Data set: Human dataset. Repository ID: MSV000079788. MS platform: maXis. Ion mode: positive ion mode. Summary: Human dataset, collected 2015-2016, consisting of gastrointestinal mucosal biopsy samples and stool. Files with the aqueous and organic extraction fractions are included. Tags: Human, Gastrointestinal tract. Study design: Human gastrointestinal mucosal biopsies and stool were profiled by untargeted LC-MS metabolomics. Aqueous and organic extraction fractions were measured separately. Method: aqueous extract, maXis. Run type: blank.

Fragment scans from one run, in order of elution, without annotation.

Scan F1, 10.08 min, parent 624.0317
{289.942   1%, 331.952   2%, 351.960   1%, 353.955   1%, 393.969   3%, 413.975   2%, 415.971   2%, 455.986   3%, 457.982   1%, 475.994   3%, 477.988   6%, 540.005   13%, 541.008   2%, 558.015   5%, 622.029   100%, 624.032   3%}

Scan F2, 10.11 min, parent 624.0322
{289.941   1%, 331.953   2%, 351.959   1%, 393.970   3%, 413.976   2%, 415.972   2%, 455.987   2%, 457.981   1%, 475.993   3%, 477.988   5%, 540.005   12%, 541.008   2%, 558.016   4%, 622.029   100%, 624.033   2%}

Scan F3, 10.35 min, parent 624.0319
{289.941   2%, 290.926   1%, 331.953   2%, 373.963   1%, 393.968   3%, 413.975   2%, 415.971   2%, 455.986   2%, 457.980   1%, 475.992   3%, 477.987   4%, 540.005   12%, 541.006   2%, 558.015   5%, 622.029   100%, 624.033   2%}

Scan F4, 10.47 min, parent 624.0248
{289.940   1%, 331.950   2%, 351.956   1%, 393.964   3%, 413.971   2%, 415.966   2%, 455.980   3%, 475.986   3%, 477.982   5%, 539.998   13%, 541.003   2%, 558.009   4%, 622.022   100%, 624.026   3%}

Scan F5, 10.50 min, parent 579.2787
{103.073   3%, 128.990   3%, 147.099   3%, 157.039   3%, 174.997   3%, 185.186   3%, 196.066   3%, 199.089   4%, 205.140   3%, 286.754   3%, 287.057   3%, 296.253   3%, 298.235   3%, 301.035   3%, 301.133   100%, 301.198   5%, 302.138   25%, 303.138   10%}

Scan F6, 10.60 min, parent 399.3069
{115.964   34%, 117.959   18%, 120.956   9%, 131.984   9%, 142.977   10%, 154.962   9%, 186.959   10%, 200.989   12%, 229.054   11%, 246.915   10%, 252.937   9%, 261.141   10%, 274.936   12%, 332.939   9%, 337.990   9%, 340.358   12%, 375.964   13%, 399.307   100%}

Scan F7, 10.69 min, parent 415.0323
{116.051   36%, 134.018   12%, 145.016   11%, 162.904   11%, 170.008   14%, 170.047   10%, 172.110   29%, 174.107   10%, 177.044   10%, 203.865   10%, 223.872   11%, 269.221   13%, 310.291   13%, 314.195   12%, 315.786   12%, 331.241   11%, 413.280   29%, 413.313   100%}

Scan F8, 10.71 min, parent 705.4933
{117.087   17%, 124.102   14%, 133.083   26%, 141.159   21%, 175.092   12%, 177.103   19%, 189.066   12%, 267.177   13%, 283.257   21%, 303.180   12%, 309.184   15%, 316.219   12%, 361.208   16%, 383.265   13%, 512.816   12%, 702.809   14%, 702.930   15%, 705.492   100%}

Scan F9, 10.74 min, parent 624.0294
{289.941   1%, 291.937   1%, 331.951   2%, 351.958   1%, 393.968   3%, 413.972   2%, 415.968   2%, 455.980   3%, 457.979   1%, 475.989   4%, 477.983   5%, 540.001   12%, 541.005   2%, 558.010   4%, 622.025   100%, 624.030   2%}

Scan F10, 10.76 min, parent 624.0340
{289.942   1%, 290.929   1%, 331.954   2%, 351.960   2%, 393.969   4%, 413.976   3%, 415.973   3%, 455.987   2%, 457.981   1%, 475.994   4%, 477.991   5%, 478.992   1%, 540.007   12%, 541.008   2%, 558.017   5%, 622.030   100%, 624.034   2%}

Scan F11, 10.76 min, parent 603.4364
{117.091   13%, 118.095   7%, 133.084   7%, 141.165   7%, 144.077   11%, 146.093   8%, 147.102   8%, 177.111   10%, 191.061   6%, 265.186   9%, 317.190   9%, 338.257   6%, 437.278   6%, 452.474   6%, 494.504   6%, 504.830   6%, 601.456   7%, 603.443   100%}

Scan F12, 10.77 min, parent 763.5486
{117.091   13%, 133.084   10%, 144.077   18%, 166.094   13%, 175.130   9%, 177.110   15%, 249.166   8%, 257.242   16%, 286.208   10%, 317.192   13%, 361.228   7%, 429.284   9%, 431.260   9%, 475.285   9%, 760.187   11%, 760.841   11%, 761.584   7%, 763.551   100%}

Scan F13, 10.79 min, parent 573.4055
{133.082   12%, 177.103   11%, 183.092   7%, 204.075   7%, 221.154   7%, 228.158   10%, 237.126   9%, 246.139   7%, 273.258   7%, 276.134   9%, 301.125   8%, 331.146   11%, 363.659   7%, 447.231   8%, 477.244   8%, 571.337   13%, 571.831   18%, 573.408   100%}

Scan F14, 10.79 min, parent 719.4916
{117.086   11%, 133.080   19%, 141.158   13%, 144.072   15%, 166.084   12%, 188.090   9%, 199.081   10%, 237.157   8%, 257.242   12%, 329.178   9%, 451.241   8%, 453.330   8%, 610.410   8%, 716.772   16%, 717.109   23%, 717.448   20%, 717.657   10%, 719.491   100%}

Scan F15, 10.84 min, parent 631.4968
{103.078   5%, 108.091   4%, 117.097   4%, 133.091   12%, 175.138   4%, 177.118   6%, 187.039   3%, 191.141   5%, 207.156   4%, 219.170   4%, 233.188   10%, 257.256   4%, 331.746   4%, 351.253   4%, 447.278   4%, 459.302   4%, 628.782   4%, 631.498   100%}

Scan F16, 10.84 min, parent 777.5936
{117.094   7%, 147.103   6%, 155.106   6%, 175.102   5%, 185.194   5%, 199.211   9%, 205.155   7%, 221.142   7%, 233.184   5%, 235.181   5%, 265.210   7%, 331.235   6%, 389.245   7%, 531.795   6%, 743.522   5%, 774.905   5%, 775.881   10%, 777.597   100%}

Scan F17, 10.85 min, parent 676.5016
{117.094   7%, 131.077   5%, 133.089   9%, 141.171   7%, 177.119   6%, 199.100   5%, 199.208   7%, 257.210   5%, 287.169   5%, 317.708   5%, 445.293   5%, 658.112   5%, 673.476   7%, 673.964   6%, 674.131   10%, 674.461   14%, 674.785   15%, 676.499   100%}

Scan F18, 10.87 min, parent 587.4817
{133.094   5%, 141.173   4%, 144.083   5%, 147.107   4%, 158.105   4%, 177.119   8%, 199.215   7%, 221.151   4%, 226.065   4%, 351.267   5%, 396.840   4%, 401.270   4%, 510.898   4%, 558.048   6%, 563.407   6%, 585.117   4%, 585.484   4%, 587.482   100%}

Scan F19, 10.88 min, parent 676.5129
{133.093   8%, 144.085   12%, 147.112   6%, 166.103   8%, 177.124   8%, 215.214   7%, 257.257   6%, 286.232   8%, 323.253   6%, 389.784   6%, 609.796   6%, 653.799   8%, 673.820   6%, 674.139   16%, 674.479   28%, 674.651   8%, 674.817   13%, 676.514   100%}

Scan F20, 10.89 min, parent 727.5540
{133.092   10%, 142.173   7%, 158.102   6%, 175.143   6%, 177.124   10%, 199.110   7%, 199.221   7%, 215.221   6%, 265.204   9%, 286.730   7%, 289.179   6%, 429.309   6%, 475.317   6%, 685.479   15%, 686.485   8%, 692.514   6%, 725.687   6%, 727.556   100%}

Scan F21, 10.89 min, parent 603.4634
{117.098   9%, 133.095   11%, 141.172   13%, 177.124   25%, 191.136   13%, 233.192   12%, 247.066   9%, 294.238   10%, 308.248   9%, 331.159   9%, 447.323   10%, 480.862   11%, 481.289   10%, 504.723   11%, 561.404   9%, 600.766   11%, 601.501   54%, 603.468   100%}

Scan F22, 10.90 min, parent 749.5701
{117.098   19%, 133.094   18%, 141.173   15%, 164.109   11%, 171.188   13%, 177.124   24%, 178.125   12%, 191.142   13%, 199.109   14%, 199.220   13%, 228.190   9%, 233.189   10%, 265.203   11%, 317.218   15%, 375.260   11%, 417.269   9%, 747.607   45%, 749.573   100%}

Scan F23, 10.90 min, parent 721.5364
{102.075   13%, 103.081   10%, 124.089   14%, 141.176   13%, 175.144   21%, 177.125   27%, 228.183   19%, 233.194   10%, 235.198   9%, 257.267   17%, 315.204   10%, 317.216   10%, 329.212   10%, 330.270   9%, 545.871   9%, 679.504   14%, 719.561   42%, 721.534   100%}

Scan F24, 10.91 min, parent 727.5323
{117.097   10%, 133.092   17%, 141.169   11%, 147.103   9%, 151.093   7%, 161.125   7%, 177.118   12%, 199.102   6%, 206.167   6%, 255.163   6%, 331.181   6%, 373.232   11%, 685.461   11%, 686.464   7%, 724.537   7%, 725.536   9%, 725.870   6%, 727.534   100%}

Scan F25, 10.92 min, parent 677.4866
{124.085   8%, 134.093   8%, 141.167   18%, 147.103   8%, 159.141   6%, 177.120   11%, 199.212   8%, 243.187   9%, 243.241   11%, 255.166   6%, 279.221   7%, 373.232   6%, 504.337   7%, 644.582   6%, 674.127   10%, 674.794   7%, 675.512   16%, 677.490   100%}

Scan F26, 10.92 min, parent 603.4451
{117.094   11%, 133.092   14%, 143.094   7%, 144.085   7%, 155.107   10%, 161.121   7%, 173.101   13%, 177.116   10%, 210.128   8%, 293.850   7%, 311.212   7%, 475.327   7%, 481.296   7%, 600.752   24%, 601.082   13%, 601.485   58%, 601.732   9%, 603.446   100%}

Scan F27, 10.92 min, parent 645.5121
{117.095   4%, 141.164   7%, 177.116   4%, 209.040   5%, 235.189   4%, 309.223   5%, 329.207   4%, 361.236   4%, 373.236   4%, 387.250   5%, 403.252   4%, 499.346   4%, 641.950   4%, 642.521   4%, 643.462   7%, 643.520   9%, 643.788   6%, 645.514   100%}

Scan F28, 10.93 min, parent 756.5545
{117.099   7%, 124.084   13%, 133.091   7%, 147.103   7%, 177.118   7%, 199.102   9%, 199.210   7%, 220.177   7%, 287.162   6%, 287.227   9%, 311.215   10%, 359.218   8%, 425.340   6%, 670.981   9%, 677.505   6%, 754.509   7%, 754.618   6%, 756.555   100%}

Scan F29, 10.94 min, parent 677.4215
{117.088   8%, 133.077   9%, 141.156   15%, 144.067   9%, 164.086   7%, 177.101   9%, 191.117   8%, 199.085   14%, 199.195   10%, 213.096   10%, 235.167   7%, 294.195   7%, 317.181   7%, 375.170   7%, 653.723   7%, 674.388   7%, 675.452   13%, 677.425   100%}

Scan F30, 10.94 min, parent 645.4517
{103.068   10%, 124.074   13%, 133.076   6%, 141.155   7%, 144.068   8%, 171.090   7%, 171.166   10%, 233.157   9%, 243.219   8%, 373.196   8%, 417.219   6%, 489.273   7%, 543.354   7%, 642.472   6%, 643.399   7%, 643.471   7%, 643.733   10%, 645.452   100%}
